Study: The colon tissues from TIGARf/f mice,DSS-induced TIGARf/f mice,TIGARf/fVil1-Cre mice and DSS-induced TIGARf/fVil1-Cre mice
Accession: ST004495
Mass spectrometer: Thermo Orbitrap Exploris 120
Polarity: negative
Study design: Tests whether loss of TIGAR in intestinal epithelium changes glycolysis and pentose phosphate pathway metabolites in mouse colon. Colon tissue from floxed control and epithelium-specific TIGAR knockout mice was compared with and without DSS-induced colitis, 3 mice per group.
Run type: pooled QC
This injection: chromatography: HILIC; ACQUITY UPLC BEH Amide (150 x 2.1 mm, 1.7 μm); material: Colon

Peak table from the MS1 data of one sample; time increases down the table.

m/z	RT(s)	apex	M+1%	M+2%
112.986	150	8.8e5	-	-
867.594	150	5.5e5	-	-
265.069	150	4.8e5	-	-
290.026	150	1.8e5	-	-
300.006	150	1.8e5	-	-
183.054	150	1.5e5	-	-
281.034	150	4.4e5	-	-
291.981	150	3.3e5	-	-
946.579	150	2.6e5	-	-
821.547	150	1.6e5	-	-
215.995	150	5.2e5	-	-
839.563	150	4.5e5	-	-
124.007	150	3.1e5	-	-
297.998	150	2.4e5	-	-
212.023	150	1.5e5	-	-
196.009	151	1.3e6	-	-
868.605	151	6.3e5	-	-
948.593	151	2.1e5	-	-
134.895	151	7.4e5	-	-
409.110	151	4.8e5	22	-
136.892	151	2.3e5	-	-
364.977	151	2.0e5	-	-
369.054	151	2.1e5	-	-
173.831	151	1.5e5	-	-
153.982	151	1.2e6	-	-
287.051	151	7.5e5	-	-
80.965	151	6.7e5	-	-
463.012	151	3.1e5	29	-
196.017	151	2.9e5	-	-
480.984	151	2.3e5	-	-
276.016	151	1.7e5	-	-
316.979	152	3.7e5	-	-
276.936	152	3.6e5	-	-
387.026	152	3.1e5	-	-
112.986	152	8.2e5	-	-
823.561	152	6.3e5	-	-
363.037	152	2.5e5	-	-
303.025	152	2.3e5	-	-
920.563	152	2.1e5	-	-
1004.581	152	1.5e5	-	-
299.006	152	1.2e6	-	-
79.957	152	4.4e5	-	-
445.114	152	2.7e5	33	-
398.981	152	2.6e5	-	-
278.933	152	2.4e5	-	-
399.979	152	1.9e5	-	-
381.009	152	5.2e5	-	-
256.997	152	4.6e5	-	-
922.579	153	6.9e5	53	-
317.976	153	3.1e5	-	-
169.878	153	2.8e5	-	-
947.582	153	1.8e5	-	-
826.558	153	2.0e5	-	-
843.594	154	6.4e5	-	-
487.268	154	1.7e5	-	-
466.289	154	1.9e5	-	-
824.569	154	2.9e5	-	-
836.544	155	1.5e5	-	-
825.577	155	2.9e5	-	-
210.935	155	3.2e5	-	-
816.530	155	2.6e5	-	-
448.270	155	1.5e5	-	-
142.930	155	1.5e5	-	-
844.601	156	3.8e5	-	-
465.286	156	6.6e5	-	-
843.549	156	6.3e5	59	-
498.355	156	2.8e5	-	-
150.023	156	3.4e5	-	-
198.976	156	1.5e5	-	-
171.056	156	7.0e5	-	-
470.323	158	1.7e5	-	-
174.056	158	1.7e5	-	-
812.544	158	4.3e5	57	-
845.563	159	3.4e5	48	-
196.980	159	2.2e5	-	-
405.264	159	3.9e5	34	-
818.538	159	2.2e5	-	-
790.513	159	1.6e5	-	-
241.973	159	2.4e5	-	-
191.984	160	4.4e5	-	-
244.965	160	1.3e6	-	-
211.827	160	1.8e5	-	-
215.825	160	1.7e5	-	-
165.894	160	1.8e5	-	-
258.733	160	6.9e5	-	-
213.826	160	2.5e5	-	-
236.807	160	1.6e5	-	-
260.731	161	8.0e5	-	-
243.800	161	7.8e5	-	-
212.786	161	7.4e5	-	-
239.805	161	5.7e5	-	-
817.533	161	3.3e5	-	-
245.798	161	3.3e5	-	-
176.817	161	3.1e5	-	-
287.750	161	2.8e5	-	-
256.735	161	2.5e5	-	-
262.827	161	2.5e5	-	-
285.752	161	2.4e5	-	-
180.813	161	2.0e5	-	-
220.776	161	1.9e5	-	-
